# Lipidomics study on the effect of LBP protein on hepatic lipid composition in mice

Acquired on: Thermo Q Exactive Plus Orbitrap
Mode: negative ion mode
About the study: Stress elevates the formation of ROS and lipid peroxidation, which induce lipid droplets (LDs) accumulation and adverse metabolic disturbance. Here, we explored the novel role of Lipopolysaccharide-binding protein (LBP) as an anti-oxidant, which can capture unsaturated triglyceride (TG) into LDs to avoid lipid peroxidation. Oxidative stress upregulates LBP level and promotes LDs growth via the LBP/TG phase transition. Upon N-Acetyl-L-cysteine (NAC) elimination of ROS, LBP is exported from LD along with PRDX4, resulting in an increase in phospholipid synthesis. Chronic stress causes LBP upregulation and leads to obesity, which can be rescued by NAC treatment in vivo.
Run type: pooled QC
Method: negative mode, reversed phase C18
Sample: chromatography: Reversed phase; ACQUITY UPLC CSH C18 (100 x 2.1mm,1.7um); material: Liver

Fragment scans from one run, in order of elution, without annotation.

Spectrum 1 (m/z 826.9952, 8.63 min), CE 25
mz,intensity
767.5429,16
766.5397,40
480.3093,9
304.2363,14
303.2328,100
259.2432,6
256.2359,4
255.2329,39
168.0422,4

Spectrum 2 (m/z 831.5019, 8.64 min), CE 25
mz,intensity
771.5553,47
763.5118,100
328.2356,60
327.2334,61
305.2386,31
304.2353,28
284.2466,22
283.2428,27
256.2365,38
255.2327,58

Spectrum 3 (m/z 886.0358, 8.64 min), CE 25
mz,intensity
582.3137,17
581.3104,40
419.2575,41
304.2360,25
303.2328,100
284.2677,17
283.2643,98
241.0117,96
223.0008,21
152.9949,30

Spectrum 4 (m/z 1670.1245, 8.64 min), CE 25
mz,intensity
888.5582,45
887.5579,100
886.5543,86
885.5513,33
419.2582,9
304.2364,10
303.2328,14
284.2662,9
283.2640,16
241.0114,23

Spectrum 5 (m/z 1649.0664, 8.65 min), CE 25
mz,intensity
886.5534,100
885.5505,94
581.3099,9
419.2573,10
304.2368,5
303.2328,18
284.2666,5
283.2641,17
241.0116,21
152.9948,5

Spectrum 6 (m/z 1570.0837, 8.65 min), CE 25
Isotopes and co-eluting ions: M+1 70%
mz,intensity
763.5065,4
762.5079,100
452.2781,16
327.2328,86
283.2430,32
255.2328,59
229.1952,4
196.0376,4
140.0108,5
84.7222,3

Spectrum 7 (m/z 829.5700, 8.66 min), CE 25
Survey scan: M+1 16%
mz,intensity
769.5489,100
768.5483,11
767.5412,9
306.2420,17
305.2392,51
304.2362,81
303.2328,52
257.2388,14
256.2361,29
255.2329,26

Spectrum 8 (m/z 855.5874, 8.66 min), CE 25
mz,intensity
795.5640,100
331.2547,32
330.2516,45
329.2484,22
305.2393,20
304.2367,34
303.2332,22
282.2520,14
256.2362,16
255.2324,14

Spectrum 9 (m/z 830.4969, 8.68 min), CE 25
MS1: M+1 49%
mz,intensity
770.5517,41
762.5084,97
452.2788,20
327.2330,100
306.2426,12
305.2393,27
304.2364,34
303.2330,16
283.2430,37
255.2329,70

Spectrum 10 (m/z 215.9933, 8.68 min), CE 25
mz,intensity
215.9931,100
144.0073,2

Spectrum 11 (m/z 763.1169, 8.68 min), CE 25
mz,intensity
453.2814,18
452.2788,20
328.2365,95
327.2330,100
284.2466,37
283.2432,42
256.2364,54
255.2329,100
196.0377,8
140.0111,12

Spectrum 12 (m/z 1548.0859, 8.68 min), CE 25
mz,intensity
765.5183,48
764.5136,66
763.5101,55
762.5090,51
329.2402,25
328.2367,60
327.2327,100
283.2433,41
256.2364,38
255.2330,86

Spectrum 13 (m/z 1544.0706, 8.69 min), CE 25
mz,intensity
763.5116,77
762.5080,82
453.2812,7
452.2782,19
328.2361,33
327.2328,100
284.2465,10
283.2430,37
256.2361,17
255.2327,74

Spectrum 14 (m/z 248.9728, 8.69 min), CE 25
mz,intensity
249.1491,1
249.0352,1
248.9729,100

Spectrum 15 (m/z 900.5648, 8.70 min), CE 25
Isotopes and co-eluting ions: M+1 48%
mz,intensity
900.5675,100
738.5089,34
596.3289,6
304.2357,10
303.2328,52
301.2188,6
284.2681,5
283.2640,11
255.2325,15
255.0274,13

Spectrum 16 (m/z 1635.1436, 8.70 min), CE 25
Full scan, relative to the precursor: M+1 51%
mz,intensity
793.5588,41
792.5561,40
767.5434,33
766.5398,40
480.3105,5
329.2483,10
304.2361,29
303.2328,100
281.2486,17
255.2327,26

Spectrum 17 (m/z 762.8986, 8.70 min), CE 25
mz,intensity
452.2781,21
328.2363,10
327.2327,100
284.2463,5
283.2429,45
256.2365,5
255.2326,91
229.1958,7
196.0376,7
140.0110,9

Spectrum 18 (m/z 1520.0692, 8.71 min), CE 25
mz,intensity
788.5193,11
762.5088,100
452.2783,13
327.2780,5
327.2327,90
301.2116,4
283.2429,32
281.2486,6
255.2325,49
140.0109,6

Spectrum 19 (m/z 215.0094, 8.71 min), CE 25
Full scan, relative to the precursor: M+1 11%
mz,intensity
215.1281,1
215.0588,1
215.0479,1
215.0094,100
214.9700,1
214.9609,1

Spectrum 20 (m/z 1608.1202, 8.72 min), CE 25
mz,intensity
826.5646,4
788.5247,4
766.5392,100
480.3105,8
327.2337,4
303.2327,86
301.2267,6
259.2427,4
255.2326,29
85.1705,4

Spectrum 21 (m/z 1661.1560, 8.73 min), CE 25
mz,intensity
793.5591,82
792.5558,87
506.3252,9
329.2483,10
304.2365,25
303.2327,100
301.2233,6
282.2516,10
281.2485,37
255.2324,6

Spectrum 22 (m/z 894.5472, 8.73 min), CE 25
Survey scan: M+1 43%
mz,intensity
894.5565,15
766.5348,4
762.5089,15
327.2338,16
301.2075,5
300.2701,3
283.2434,7
255.2323,10
112.9846,100
87.0076,9

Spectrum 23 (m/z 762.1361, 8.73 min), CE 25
mz,intensity
452.2780,20
434.2674,3
327.2327,100
283.2430,42
255.2327,77
229.1962,7
196.0376,6
140.0108,8

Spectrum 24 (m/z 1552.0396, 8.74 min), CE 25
mz,intensity
789.5281,42
788.5245,40
763.5119,36
762.5083,39
328.2362,33
327.2329,100
284.2465,11
283.2431,38
281.2486,42
255.2328,36

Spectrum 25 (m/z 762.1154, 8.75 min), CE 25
mz,intensity
452.2785,19
434.2664,3
327.2330,100
301.2345,4
283.2431,41
255.2329,72
229.1965,7
196.0377,6
140.0110,7

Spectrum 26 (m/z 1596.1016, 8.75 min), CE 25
mz,intensity
788.5244,100
478.2936,14
327.2329,83
283.2430,31
281.2487,59
229.1959,4
196.0375,4
140.0111,5
87.6128,3

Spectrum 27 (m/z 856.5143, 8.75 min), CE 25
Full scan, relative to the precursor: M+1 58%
mz,intensity
796.5690,34
788.5244,94
478.2964,15
327.2331,100
305.2399,18
304.2368,22
303.2332,14
283.2421,32
282.2533,8
281.2485,70

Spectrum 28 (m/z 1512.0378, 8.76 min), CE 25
mz,intensity
1015.7964,6
748.5237,81
747.5178,100
313.7220,6
282.2535,19
281.2485,83
256.2364,7
255.2327,31
230.0518,7
152.9953,9

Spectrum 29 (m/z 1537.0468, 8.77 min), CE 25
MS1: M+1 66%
mz,intensity
937.0178,4
747.5196,100
525.7621,4
451.9479,4
391.2241,4
301.2190,12
281.2484,65
255.2326,27
152.9952,6
89.5152,4

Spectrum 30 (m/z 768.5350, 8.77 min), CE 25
mz,intensity
768.5381,100
305.2405,21
304.2368,45
303.2325,39
280.2354,6
279.2330,10
257.2381,6
256.2359,22
255.2333,29
75.0075,7

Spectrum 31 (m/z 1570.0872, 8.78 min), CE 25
mz,intensity
789.5266,62
788.5226,61
763.5115,21
762.5095,26
328.2357,32
327.2324,100
301.2177,29
283.2430,35
281.2484,53
255.2328,20

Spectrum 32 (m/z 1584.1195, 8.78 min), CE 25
mz,intensity
767.5428,70
766.5397,73
743.5433,69
742.5398,77
304.2361,27
303.2328,96
280.2364,27
279.2329,100
256.2363,16
255.2327,71

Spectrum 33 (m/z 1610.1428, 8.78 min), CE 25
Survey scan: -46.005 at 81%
mz,intensity
793.5592,73
792.5555,77
743.5428,68
742.5400,72
304.2363,23
303.2330,83
281.2484,30
280.2363,23
279.2328,100
255.2327,40

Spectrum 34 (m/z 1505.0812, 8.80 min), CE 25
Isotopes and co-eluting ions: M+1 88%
mz,intensity
747.5186,100
687.5438,5
391.2246,3
281.2486,59
255.2330,22
152.9950,5
83.0568,3

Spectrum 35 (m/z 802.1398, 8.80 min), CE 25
mz,intensity
742.5399,50
480.3097,6
279.2328,100
255.2328,33

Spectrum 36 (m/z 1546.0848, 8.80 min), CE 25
mz,intensity
788.5241,100
478.2939,14
327.2328,80
283.2430,28
281.2486,54
229.1960,3
140.0108,4
87.6128,3

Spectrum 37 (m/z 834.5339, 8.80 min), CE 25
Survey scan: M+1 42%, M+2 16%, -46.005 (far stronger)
mz,intensity
834.5311,21
774.5453,25
747.4976,77
463.2263,9
437.2673,32
419.2570,72
327.2329,43
283.2657,100
152.9951,42
78.9579,14

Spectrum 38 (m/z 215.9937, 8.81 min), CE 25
mz,intensity
215.9929,100
144.0080,2

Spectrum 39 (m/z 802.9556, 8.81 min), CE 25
mz,intensity
743.5436,12
742.5399,40
480.3097,5
280.2362,9
279.2329,100
255.2328,33

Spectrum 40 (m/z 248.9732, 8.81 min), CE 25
mz,intensity
249.1492,1
249.0353,2
248.9730,100

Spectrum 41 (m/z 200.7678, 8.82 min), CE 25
mz,intensity
110.9334,100

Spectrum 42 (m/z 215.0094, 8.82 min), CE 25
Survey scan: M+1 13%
mz,intensity
215.1274,1
215.0582,1
215.0487,1
215.0095,100
214.9607,1

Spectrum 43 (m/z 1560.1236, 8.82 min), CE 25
mz,intensity
803.5648,4
802.5610,4
743.5428,63
742.5397,68
480.3094,6
280.2360,26
279.2328,100
256.2361,7
255.2328,33

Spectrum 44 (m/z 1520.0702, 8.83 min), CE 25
mz,intensity
763.5120,85
762.5082,86
453.2808,6
452.2785,20
328.2362,33
327.2328,100
284.2463,12
283.2430,38
256.2361,16
255.2328,70

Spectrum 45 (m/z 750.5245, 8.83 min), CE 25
mz,intensity
750.5244,21
690.5641,100
689.5659,5
329.2492,4
303.2328,4
301.2184,6
283.2546,7
282.2516,10
281.2489,7
168.0424,10

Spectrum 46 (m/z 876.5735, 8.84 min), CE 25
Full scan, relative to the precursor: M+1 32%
mz,intensity
876.5643,80
816.5551,59
714.5090,80
327.2325,41
325.2174,13
303.2328,24
283.2693,21
281.2541,22
279.2327,100
255.2332,33

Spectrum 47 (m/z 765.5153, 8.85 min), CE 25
mz,intensity
765.5190,100
330.2442,25
329.2397,54
328.2361,68
327.2328,33
284.2468,31
283.2439,19
257.2392,33
256.2364,66
255.2330,52

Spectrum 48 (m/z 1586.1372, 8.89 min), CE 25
mz,intensity
768.5549,57
742.5399,55
506.3256,3
480.3094,4
281.2484,24
279.2328,100
255.2328,17

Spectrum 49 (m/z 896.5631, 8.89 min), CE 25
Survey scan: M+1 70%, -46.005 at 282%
mz,intensity
896.5686,30
836.5693,5
764.5245,21
478.2947,4
349.2761,4
303.2327,42
301.2055,7
281.2491,14
279.2337,4
112.9847,100

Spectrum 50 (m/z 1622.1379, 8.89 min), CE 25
mz,intensity
805.5598,75
804.5568,73
743.5443,64
742.5410,75
327.2330,60
283.2438,18
280.2368,16
279.2324,100
269.2479,26
255.2322,26

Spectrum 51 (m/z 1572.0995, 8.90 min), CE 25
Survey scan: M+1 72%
mz,intensity
814.5374,20
788.5248,98
478.2941,15
327.2771,5
327.2329,100
307.2647,8
303.2336,8
301.2346,9
283.2430,31
281.2486,67

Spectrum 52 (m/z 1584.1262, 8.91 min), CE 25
mz,intensity
826.5554,5
766.5388,91
742.5400,100
480.3072,13
303.2330,81
279.2332,86
255.2324,54
168.0431,7
142.2155,4
85.1704,5

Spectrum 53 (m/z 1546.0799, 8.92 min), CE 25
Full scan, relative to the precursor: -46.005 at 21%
mz,intensity
788.5245,66
762.5064,47
738.5080,44
478.2924,12
452.2772,13
327.2327,100
303.2325,61
283.2428,39
281.2482,38
255.2323,50

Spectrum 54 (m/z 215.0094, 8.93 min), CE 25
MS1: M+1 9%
mz,intensity
215.1282,1
215.0094,100
214.9599,1

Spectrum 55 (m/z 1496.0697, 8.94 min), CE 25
mz,intensity
738.5084,71
452.2785,9
303.2327,100
259.2429,6
255.2328,38

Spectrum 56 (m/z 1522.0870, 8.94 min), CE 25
mz,intensity
739.5117,50
738.5087,52
453.2819,4
452.2786,10
304.2362,30
303.2328,100
259.2429,6
256.2360,10
255.2328,41
140.0110,3

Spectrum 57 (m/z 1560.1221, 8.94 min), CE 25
mz,intensity
802.5640,6
743.5467,3
742.5397,100
480.3092,5
303.2326,4
301.2245,4
279.2328,86
255.2328,30
82.5036,4

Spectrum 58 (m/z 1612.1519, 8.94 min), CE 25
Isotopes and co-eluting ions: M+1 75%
mz,intensity
828.5703,5
769.5577,5
768.5551,100
506.3255,6
303.2329,5
301.2360,4
281.2485,42
279.2330,84
255.2335,3

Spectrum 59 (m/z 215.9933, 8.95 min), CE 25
mz,intensity
215.9933,100
172.0031,1
144.0080,2

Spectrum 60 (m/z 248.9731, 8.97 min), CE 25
mz,intensity
249.1491,1
249.0349,1
248.9730,100

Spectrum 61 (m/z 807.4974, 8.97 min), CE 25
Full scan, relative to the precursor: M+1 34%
mz,intensity
807.5035,6
747.5604,6
739.5120,100
453.2823,9
452.2776,8
304.2364,79
303.2330,88
301.2327,7
256.2363,26
255.2327,45

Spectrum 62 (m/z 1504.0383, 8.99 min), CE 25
mz,intensity
764.5238,50
738.5087,43
478.2930,4
452.2785,9
329.2486,29
303.2328,100
281.2484,15
259.2429,7
255.2328,37
140.0109,4

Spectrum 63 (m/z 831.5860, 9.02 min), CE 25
mz,intensity
771.5641,100
770.5621,12
769.5628,10
284.2572,6
283.2553,21
282.2510,37
281.2433,55
280.2361,77
279.2664,5
279.2331,63

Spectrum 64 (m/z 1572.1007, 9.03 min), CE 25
mz,intensity
765.5267,48
764.5233,50
478.2924,10
329.2481,7
304.2365,30
303.2328,100
282.2519,12
281.2484,42
259.2432,6
255.2333,5

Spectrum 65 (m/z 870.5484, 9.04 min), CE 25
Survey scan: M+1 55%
mz,intensity
832.0212,5
738.5093,10
407.3152,5
311.0488,5
303.2344,22
301.2284,15
255.2330,10
112.9845,100
110.9413,5
87.0077,6

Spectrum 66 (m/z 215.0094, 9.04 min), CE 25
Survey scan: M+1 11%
mz,intensity
215.1277,1
215.0586,1
215.0093,100

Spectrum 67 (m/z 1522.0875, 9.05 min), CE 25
mz,intensity
765.5274,41
764.5233,43
739.5117,9
738.5070,9
478.2933,7
304.2362,30
303.2328,100
282.2517,9
281.2484,33
255.2325,9

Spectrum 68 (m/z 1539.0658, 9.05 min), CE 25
mz,intensity
774.5378,92
773.5343,92
307.2635,4
301.2412,6
284.2674,8
283.2641,30
280.2359,29
279.2327,100
152.9951,7
86.0594,5

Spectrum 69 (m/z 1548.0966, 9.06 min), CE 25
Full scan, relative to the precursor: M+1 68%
mz,intensity
764.5238,67
738.5035,3
478.2945,9
329.2481,4
304.2357,5
303.2327,100
281.2485,37
259.2429,6
255.2329,5
140.0107,3

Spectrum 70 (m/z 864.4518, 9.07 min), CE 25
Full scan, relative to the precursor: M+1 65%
mz,intensity
864.4447,67
846.4343,18
804.5662,100
804.4019,31
328.2373,21
327.2327,89
303.2332,20
283.2429,33
281.2489,19
269.2484,40

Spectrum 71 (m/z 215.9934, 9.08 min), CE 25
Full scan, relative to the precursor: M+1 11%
mz,intensity
215.9929,100
144.0076,2

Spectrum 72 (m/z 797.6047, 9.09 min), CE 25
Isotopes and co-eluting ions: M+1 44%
mz,intensity
737.5831,59
466.2935,6
303.2328,4
288.2922,100
241.2169,32

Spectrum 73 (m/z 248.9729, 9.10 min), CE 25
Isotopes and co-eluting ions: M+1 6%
mz,intensity
249.1498,1
249.0352,1
249.0212,1
248.9727,100

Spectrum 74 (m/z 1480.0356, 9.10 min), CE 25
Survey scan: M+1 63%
mz,intensity
764.5236,69
714.5081,60
478.2936,9
452.2787,7
303.2328,96
281.2486,35
279.2328,100
259.2416,5
255.2328,35
140.0110,5

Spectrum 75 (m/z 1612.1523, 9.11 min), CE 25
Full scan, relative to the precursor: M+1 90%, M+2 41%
mz,intensity
828.5718,4
768.5555,100
480.3077,5
305.2485,73
281.2480,5
279.2329,15
255.2327,23
85.3942,4

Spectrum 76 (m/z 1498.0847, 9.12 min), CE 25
mz,intensity
714.5081,66
452.2784,6
279.2327,100
255.2327,31

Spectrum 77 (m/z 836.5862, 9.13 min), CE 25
mz,intensity
776.5602,91
749.5101,30
464.3139,15
419.2568,19
329.2484,100
327.2327,14
303.2327,25
284.2683,10
283.2664,25
152.9949,16

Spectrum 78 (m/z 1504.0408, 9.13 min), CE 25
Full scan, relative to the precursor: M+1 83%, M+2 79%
mz,intensity
788.5245,61
764.5212,34
746.5120,61
738.5059,39
714.5118,27
327.2322,63
303.2324,100
281.2485,20
279.2330,66
255.2325,36

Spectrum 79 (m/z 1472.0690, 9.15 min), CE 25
mz,intensity
715.5118,38
714.5090,42
452.2781,5
280.2363,29
279.2329,100
256.2361,7
255.2328,32

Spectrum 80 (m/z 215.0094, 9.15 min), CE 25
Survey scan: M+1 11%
mz,intensity
215.1276,1
215.0582,1
215.0482,1
215.0093,100
214.9608,1

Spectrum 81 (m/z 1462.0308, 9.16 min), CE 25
mz,intensity
747.5168,61
746.5134,56
715.5118,39
714.5096,39
328.2367,25
327.2328,70
283.2431,27
280.2363,28
279.2329,100
255.2327,34

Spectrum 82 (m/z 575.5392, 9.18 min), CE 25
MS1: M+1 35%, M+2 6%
mz,intensity
529.6237,4
529.5330,100
499.5235,4
497.5040,3
301.2321,8
282.2430,4
270.2820,4
266.2504,11
244.2649,5

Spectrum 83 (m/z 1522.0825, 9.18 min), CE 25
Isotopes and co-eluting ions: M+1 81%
mz,intensity
764.5242,21
740.5262,8
714.5088,60
452.2813,9
303.2325,43
301.2186,9
281.2486,13
280.2369,8
279.2328,100
255.2327,36

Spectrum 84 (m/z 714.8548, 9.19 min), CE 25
mz,intensity
452.2779,6
280.2357,9
279.2325,100
255.2324,32

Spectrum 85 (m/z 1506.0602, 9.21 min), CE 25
mz,intensity
765.5249,30
764.5250,29
741.5299,32
740.5240,31
304.2368,23
303.2328,75
282.2520,14
281.2487,61
280.2365,24
279.2326,100

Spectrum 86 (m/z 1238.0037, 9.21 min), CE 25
mz,intensity
714.5088,64
452.2794,4
301.2380,4
279.2328,100
255.2326,28

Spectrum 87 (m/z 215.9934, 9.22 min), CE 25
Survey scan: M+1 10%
mz,intensity
215.9931,100
144.0083,2

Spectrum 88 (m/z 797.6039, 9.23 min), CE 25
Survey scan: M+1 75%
mz,intensity
737.5820,61
466.2978,8
303.2333,17
301.2139,6
288.2929,100
283.2637,9
279.2339,6
259.2436,4
241.2167,27
226.9850,9

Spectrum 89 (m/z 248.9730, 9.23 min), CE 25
mz,intensity
249.1500,1
249.0352,1
248.9730,100

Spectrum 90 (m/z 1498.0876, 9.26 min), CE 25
mz,intensity
741.5270,32
740.5234,31
715.5160,10
714.5104,12
478.2982,4
282.2513,9
281.2487,25
280.2365,31
279.2330,100
255.2339,10

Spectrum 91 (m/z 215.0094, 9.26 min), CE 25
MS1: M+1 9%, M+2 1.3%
mz,intensity
215.1282,1
215.0589,1
215.0094,100
214.9706,1
214.9612,1

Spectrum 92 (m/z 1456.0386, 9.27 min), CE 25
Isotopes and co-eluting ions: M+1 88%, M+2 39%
mz,intensity
740.5237,34
714.5074,31
281.2483,18
279.2328,100
255.2325,16

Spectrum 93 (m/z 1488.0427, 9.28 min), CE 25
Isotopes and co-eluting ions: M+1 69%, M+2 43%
mz,intensity
772.5274,26
746.5135,40
740.5238,32
714.5079,19
436.2816,12
327.2326,48
301.2057,11
283.2428,23
281.2469,24
279.2325,100

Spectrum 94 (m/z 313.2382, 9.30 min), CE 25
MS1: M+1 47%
mz,intensity
313.2377,70
301.2301,20
296.1056,7
269.2118,9
255.2329,38
202.8061,6
75.0076,100

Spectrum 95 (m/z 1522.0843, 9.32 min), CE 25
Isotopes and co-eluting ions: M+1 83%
mz,intensity
764.5227,86
740.5220,30
303.2329,44
301.2186,100
283.2656,33
281.2480,25
279.2331,70
257.2287,15
255.2343,16
226.5898,24

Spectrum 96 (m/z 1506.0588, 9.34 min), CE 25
mz,intensity
765.5244,47
764.5211,45
741.5269,36
740.5250,37
302.2200,20
301.2163,49
283.2641,22
281.2480,41
280.2366,24
279.2327,100

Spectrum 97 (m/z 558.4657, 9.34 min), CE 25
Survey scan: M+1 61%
mz,intensity
558.4603,41
499.9200,18
301.2334,100
301.1919,31
212.9054,15
138.0020,15

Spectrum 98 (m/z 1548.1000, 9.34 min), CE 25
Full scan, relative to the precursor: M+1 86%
mz,intensity
764.5229,100
480.3096,11
329.2477,18
303.2326,28
301.2158,89
283.2646,35
281.2482,15
279.2332,28
257.2267,11
255.2334,14

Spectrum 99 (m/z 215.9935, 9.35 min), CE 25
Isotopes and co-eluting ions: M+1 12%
mz,intensity
215.9928,100
144.0085,2

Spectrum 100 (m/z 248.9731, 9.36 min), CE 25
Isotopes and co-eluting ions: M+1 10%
mz,intensity
249.0357,1
248.9730,100
